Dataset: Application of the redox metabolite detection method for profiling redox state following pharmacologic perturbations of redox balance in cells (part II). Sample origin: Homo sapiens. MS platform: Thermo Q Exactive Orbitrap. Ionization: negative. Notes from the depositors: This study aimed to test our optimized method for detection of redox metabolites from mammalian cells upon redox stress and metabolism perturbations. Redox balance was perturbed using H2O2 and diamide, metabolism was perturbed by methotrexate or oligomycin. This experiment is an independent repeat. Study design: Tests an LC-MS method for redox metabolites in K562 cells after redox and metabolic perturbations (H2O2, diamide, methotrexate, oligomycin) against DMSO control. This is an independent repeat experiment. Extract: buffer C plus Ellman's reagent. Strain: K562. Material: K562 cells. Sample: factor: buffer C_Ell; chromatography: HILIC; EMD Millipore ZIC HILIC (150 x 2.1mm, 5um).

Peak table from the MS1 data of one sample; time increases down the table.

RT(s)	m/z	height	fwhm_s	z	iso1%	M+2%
1184	576.685	7.6e4	14	-	-	-
1184	912.452	6.9e4	28	-	-	-
1184	362.796	6.4e4	13	-	-	-
1184	676.645	6.0e4	16	-	-	-
1184	874.496	6.0e4	28	-	-	-
1187	512.686	9.8e5	20	-	-	-
1187	216.916	8.5e5	22	-	-	-
1187	436.774	8.0e5	17	1	6	38
1187	514.684	5.1e5	19	-	-	-
1187	172.926	4.5e5	22	-	-	-
1187	254.872	3.7e5	17	-	-	-
1187	652.598	1.9e5	17	-	-	-
1187	172.917	1.7e5	57	-	-	-
1187	378.770	1.6e5	16	-	-	-
1187	750.560	1.4e5	22	-	-	-
1187	392.785	1.3e5	15	-	-	-
1187	516.682	1.2e5	20	-	-	-
1187	574.687	1.2e5	20	-	-	-
1187	734.583	1.0e5	33	-	-	-
1187	712.602	1.0e5	24	-	-	-
1187	340.814	9.4e4	15	-	-	-
1187	134.970	8.4e4	24	-	-	-
1187	141.974	7.9e4	20	-	-	-
1187	872.497	7.3e4	31	-	-	-
1187	440.771	6.1e4	9	-	-	-
1188	674.647	7.8e4	22	-	-	-
1188	654.597	5.6e4	20	-	-	-
1189	116.956	1.6e5	13	-	-	-
1189	218.914	1.6e5	20	-	-	-
1189	129.092	1.4e5	98	-	-	-
1189	752.558	1.3e5	20	-	-	-
1189	434.737	1.3e5	13	-	-	-
1189	788.514	1.2e5	22	-	-	-
1189	254.863	1.0e5	26	-	-	-
1189	888.473	1.0e5	17	-	-	-
1189	926.426	9.1e4	17	-	-	-
1189	310.839	5.7e4	21	-	-	-
1191	790.513	8.9e4	22	-	-	-
1191	616.641	8.9e4	13	-	-	-
1191	890.470	7.9e4	20	-	-	-
1191	134.926	6.5e4	24	-	-	-
1193	116.965	1.5e5	15	-	-	-
1193	224.166	6.5e4	27	-	-	-
1204	91.022	9.0e5	15	-	-	-
1204	221.155	8.8e4	72	1	17	-
1206	94.981	7.9e5	20	-	-	-
1206	128.035	3.3e5	11	-	-	-
1207	536.704	9.4e4	14	-	-	-
1208	100.986	4.5e5	9	-	-	-
1208	520.731	6.8e4	15	-	-	-
1208	400.791	6.6e4	14	-	-	-
1208	580.696	5.9e4	14	-	-	-
1210	235.122	3.2e5	78	1	16	-
1210	618.653	9.6e4	15	-	-	-
1211	398.793	2.1e5	18	-	-	-
1211	480.738	1.8e5	18	-	-	-
1211	602.678	7.6e4	12	-	-	-
1211	482.736	6.4e4	14	-	-	-
1215	260.880	3.4e5	25	-	-	-
1215	342.826	3.0e5	21	-	-	-
1215	382.819	1.5e5	20	-	-	-
1215	298.877	7.0e4	23	-	-	-
1216	344.824	6.5e4	19	-	-	-
1217	94.981	7.8e5	26	-	-	-
1217	94.993	4.1e5	74	-	-	-
1217	464.764	1.0e5	18	-	-	-
1217	448.790	6.8e4	25	-	-	-
1219	100.986	4.6e5	13	-	-	-
1219	128.035	3.6e5	11	-	-	-
1219	156.952	5.9e4	15	-	-	-
1222	138.942	2.9e5	24	-	-	-
1222	96.970	1.8e5	33	-	-	-
1222	216.931	5.6e4	31	-	-	-
1223	326.852	1.7e5	27	-	-	-
1226	100.986	4.3e5	9	-	-	-
1228	282.903	6.9e4	37	-	-	-
1228	421.227	5.8e4	18	-	-	-
1230	244.906	2.6e5	38	-	-	-
1230	366.845	1.1e5	27	-	-	-
1235	121.030	3.2e5	85	-	-	-
1237	94.993	5.1e5	9	-	-	-
1237	90.971	2.2e5	48	-	-	-
1239	96.970	2.0e5	26	-	-	-
1250	94.993	4.9e5	9	-	-	-
1250	122.968	2.5e5	37	-	-	-
